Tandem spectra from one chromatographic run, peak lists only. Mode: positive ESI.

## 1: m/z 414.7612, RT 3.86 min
87.042	6
89.058	100
102.066	16
124.079	8
133.085	91
134.090	6
144.076	23
146.093	8
166.088	6
177.110	43
178.114	5
217.103	4
221.140	9
261.131	4
265.161	4
413.202	8

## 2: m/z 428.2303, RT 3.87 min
89.058	3
133.085	3
144.075	2
166.087	1
177.110	2
221.140	1
277.099	1
403.205	1
425.220	5
425.722	5
426.224	2
428.229	100

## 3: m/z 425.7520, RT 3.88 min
80.052	10
89.059	100
133.084	93
134.091	7
135.091	8
144.074	52
166.091	28
171.091	7
177.111	54
207.053	8
221.136	25
240.106	19
259.092	7
262.131	8
277.100	8
293.140	11
306.150	11
346.219	7
403.216	22
403.711	9
423.195	9

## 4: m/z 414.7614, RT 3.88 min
89.058	73
90.065	5
102.066	14
115.076	4
122.063	5
124.079	12
133.084	100
134.088	8
144.074	33
146.093	4
177.110	67
188.096	5
199.085	4
210.111	5
210.149	4
221.138	14
313.208	5
331.178	6
384.202	4
413.199	7

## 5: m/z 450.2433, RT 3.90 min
89.058	3
133.084	4
144.076	2
166.088	1
177.110	2
188.102	1
221.136	1
447.235	7
447.735	4
448.234	1
450.243	100

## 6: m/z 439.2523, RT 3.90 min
87.043	4
89.059	88
90.062	6
102.066	10
122.062	6
124.079	11
133.084	100
134.087	8
144.075	54
146.091	4
166.088	27
175.096	6
177.110	57
178.113	6
188.100	6
221.136	15
265.162	7

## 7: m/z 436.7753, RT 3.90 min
80.053	5
87.042	4
89.058	100
90.063	9
102.066	11
124.079	8
133.085	92
134.089	9
144.076	38
146.091	7
155.097	14
166.089	19
175.094	9
177.111	51
178.114	4
188.101	5
221.135	18
265.164	5
435.219	16

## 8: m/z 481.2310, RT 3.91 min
145.017	8
189.047	5
218.094	7
233.070	28
251.077	6
263.087	6
277.092	8
284.135	7
304.135	6
370.170	10
383.177	7
392.187	5
392.691	5
414.199	13
436.215	22
436.717	11
447.239	21
447.740	10
450.243	92
450.743	52
451.240	11
458.223	100
458.727	54
459.219	7
459.727	14
463.682	6

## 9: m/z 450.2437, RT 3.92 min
89.058	4
133.084	3
144.075	2
166.088	1
177.111	1
188.101	1
221.139	1
425.222	1
447.233	7
447.736	3
448.237	1
450.243	100

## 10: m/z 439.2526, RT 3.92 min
80.052	6
87.043	10
89.058	85
90.061	4
102.065	8
122.061	8
124.078	10
131.069	10
133.084	100
144.074	43
155.100	4
166.088	17
177.110	56
188.100	5
221.136	12
222.143	5
261.131	5
265.164	4
437.222	5

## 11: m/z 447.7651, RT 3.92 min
89.058	66
124.078	7
131.071	5
133.084	100
134.085	10
144.075	42
166.088	40
175.094	7
177.111	27
210.115	9
221.135	18
265.162	6
284.143	7
303.132	5
305.153	4
309.189	8
425.222	6
435.218	5
446.215	5

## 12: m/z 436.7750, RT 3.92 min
89.059	79
102.066	14
120.077	4
133.085	100
134.087	6
144.076	25
146.093	6
166.087	15
177.111	65
178.115	5
221.135	15
309.193	5
331.164	5
419.228	6
435.215	19

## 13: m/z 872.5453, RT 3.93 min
87.044	17
89.058	66
131.068	27
133.083	100
175.093	23
177.111	59
251.126	27
253.141	18
309.192	16
615.289	16
872.549	62

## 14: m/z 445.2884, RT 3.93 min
89.059	46
131.068	11
133.085	100
144.075	65
166.085	32
177.112	52
188.100	15
221.137	19
306.146	14
355.889	11
365.142	14
425.230	21

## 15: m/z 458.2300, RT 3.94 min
73.063	4
87.043	7
89.059	100
90.062	8
102.065	13
124.079	10
131.071	6
133.084	100
134.083	5
144.075	29
146.090	5
166.087	16
177.110	50
178.113	6
188.104	5
199.123	4
221.139	18
222.140	4
232.125	4
259.108	4
265.160	5

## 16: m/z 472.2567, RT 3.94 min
89.058	3
133.084	3
144.075	2
166.088	1
177.111	2
188.102	1
210.115	1
221.138	1
469.248	5
469.750	4
470.249	1
472.256	100

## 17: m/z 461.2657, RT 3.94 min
80.053	5
87.042	5
89.058	71
102.066	7
124.080	9
131.070	6
133.084	100
134.087	5
144.075	62
155.097	6
166.088	30
177.110	58
178.112	7
188.102	13
210.114	7
221.136	22
265.163	4
309.189	5

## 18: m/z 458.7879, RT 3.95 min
87.044	4
89.058	88
102.066	8
122.062	7
124.079	7
133.084	100
134.087	7
144.076	39
155.097	5
166.089	21
177.110	55
178.114	4
188.101	10
221.137	18
265.163	5
457.232	13

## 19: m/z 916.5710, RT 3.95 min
89.058	39
131.069	21
133.085	100
175.096	18
177.112	46
221.138	16
265.160	7
309.189	17
353.215	7
542.997	7
617.368	7
679.424	8
899.540	35
916.576	65

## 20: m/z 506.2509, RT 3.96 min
233.072	7
277.096	9
406.225	4
458.222	6
458.721	6
472.257	100
472.756	56
473.253	8
480.239	51
480.741	13
481.234	7
483.244	6

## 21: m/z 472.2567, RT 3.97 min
89.058	3
133.084	3
144.075	3
166.088	1
177.109	2
188.102	1
229.153	1
265.170	1
469.248	5
469.751	3
470.251	1
472.256	100

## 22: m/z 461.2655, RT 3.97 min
87.042	5
89.059	81
111.073	5
124.081	7
131.069	7
133.084	100
134.087	4
144.075	49
146.090	6
155.099	10
166.087	29
177.110	49
178.115	8
188.100	5
221.135	24
261.129	4

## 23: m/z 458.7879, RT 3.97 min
89.058	83
90.060	6
102.067	8
117.089	5
124.078	6
131.069	5
133.084	100
134.087	5
144.076	25
146.099	4
155.096	8
166.088	14
177.110	56
178.112	6
188.102	10
221.134	12
265.160	4
283.175	4
375.190	4
457.233	14

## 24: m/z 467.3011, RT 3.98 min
73.067	7
80.044	10
89.059	87
102.066	25
122.061	10
124.079	19
133.084	100
144.075	33
155.098	9
166.088	33
177.111	50
188.099	21
210.112	9
221.137	23
355.264	7
391.191	7
464.268	10
465.240	7
467.295	8

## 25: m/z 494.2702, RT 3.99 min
89.058	3
133.084	2
144.075	2
166.088	2
177.111	2
188.102	1
221.137	1
491.260	4
491.763	3
492.262	1
494.269	100

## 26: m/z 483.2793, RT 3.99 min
87.043	4
89.058	68
102.066	4
122.063	5
124.078	6
133.084	100
134.087	7
144.075	47
155.098	5
166.088	31
177.110	50
178.114	5
188.102	12
221.136	17
265.165	4
309.186	5

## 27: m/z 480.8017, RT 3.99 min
89.058	80
90.061	6
102.066	12
122.062	5
124.079	11
133.084	100
134.088	4
144.075	46
146.092	4
155.097	6
166.087	27
177.110	53
188.101	10
210.113	5
221.137	17
232.126	5
265.165	7
479.246	12

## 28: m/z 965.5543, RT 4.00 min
89.059	3
133.084	1
134.088	2
175.095	2
626.271	1
944.566	1
961.581	2
962.585	2
965.552	100

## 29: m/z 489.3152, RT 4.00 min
73.027	4
80.052	10
87.044	5
89.059	92
102.067	6
122.062	10
133.084	100
134.091	6
144.076	84
155.098	6
166.088	92
175.096	13
177.111	49
178.115	5
188.103	35
199.123	6
210.115	28
221.137	22
222.139	6
232.128	15
260.121	5
265.162	11
284.141	8
375.198	4
463.248	6
479.247	5
487.268	5

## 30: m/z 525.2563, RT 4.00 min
233.071	11
277.097	11
279.067	6
284.131	11
458.222	11
459.224	9
460.725	6
480.238	18
480.736	12
491.260	10
491.764	8
494.269	100
494.769	38
495.271	11
495.769	6
502.252	70
502.751	57
503.250	16
508.285	6

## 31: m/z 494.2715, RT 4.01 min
73.027	2
80.053	2
87.042	1
89.058	13
102.066	5
111.071	1
124.080	4
133.084	20
134.086	1
144.075	3
146.091	2
155.097	3
166.088	1
177.110	6
199.122	1
221.136	2
491.259	5
491.759	2
492.262	1
494.269	100

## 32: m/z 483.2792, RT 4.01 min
73.064	5
87.044	7
89.058	89
90.063	5
102.068	7
124.078	13
131.069	6
133.084	84
134.088	9
135.097	4
144.075	100
155.095	4
166.087	27
168.106	6
177.110	63
178.112	10
188.101	13
199.092	5
221.135	21
232.128	7
265.161	13
309.191	7
481.253	5

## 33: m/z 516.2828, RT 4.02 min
89.058	2
133.084	3
144.076	3
166.088	2
177.110	2
188.102	1
221.138	1
513.275	3
513.776	3
514.278	1
516.282	100

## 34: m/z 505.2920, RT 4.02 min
87.043	6
89.058	68
102.066	8
124.078	7
133.084	100
134.088	8
144.075	55
146.092	4
155.097	8
166.088	36
177.110	53
178.115	5
188.101	20
210.116	7
221.138	21
232.126	4
265.163	7

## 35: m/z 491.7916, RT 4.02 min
73.027	10
80.053	21
87.043	10
89.058	82
102.066	36
111.071	7
124.080	28
131.069	5
133.084	100
144.077	6
146.092	9
155.097	14
166.088	6
168.103	6
175.094	5
177.111	37
221.137	10

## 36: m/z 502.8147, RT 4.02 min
87.042	6
89.058	78
102.065	7
122.062	4
124.079	7
131.069	6
133.084	100
134.087	6
144.075	44
155.098	10
166.088	29
177.111	56
178.115	5
188.101	11
199.125	5
210.114	6
221.136	19
265.163	6
501.259	7

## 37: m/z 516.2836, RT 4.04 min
89.058	2
133.084	2
144.075	2
166.089	2
177.109	2
188.102	1
221.132	1
513.273	4
513.776	3
514.282	1
516.282	100

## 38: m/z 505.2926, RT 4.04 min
87.042	6
89.058	75
90.061	5
102.065	4
122.063	6
124.079	5
131.066	4
133.084	100
134.088	7
144.076	58
155.096	10
166.088	32
175.094	6
177.110	67
188.101	25
210.114	14
221.137	23
265.163	7

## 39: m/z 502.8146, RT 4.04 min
80.054	5
87.043	6
89.059	68
102.067	8
131.068	5
133.085	100
144.074	44
155.098	10
166.088	27
177.110	53
188.101	15
210.113	6
221.136	17
265.164	4
501.257	8

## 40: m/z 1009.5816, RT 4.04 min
133.088	4
267.120	3
1005.630	5
1009.578	100

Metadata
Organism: Homo sapiens
Acquired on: maXis
Study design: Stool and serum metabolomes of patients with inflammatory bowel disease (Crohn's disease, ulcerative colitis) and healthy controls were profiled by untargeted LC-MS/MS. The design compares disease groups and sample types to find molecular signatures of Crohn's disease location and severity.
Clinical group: Crohn's disease
Material: feces
Title: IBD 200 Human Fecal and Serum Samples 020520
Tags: human, fecal, IBD
MassIVE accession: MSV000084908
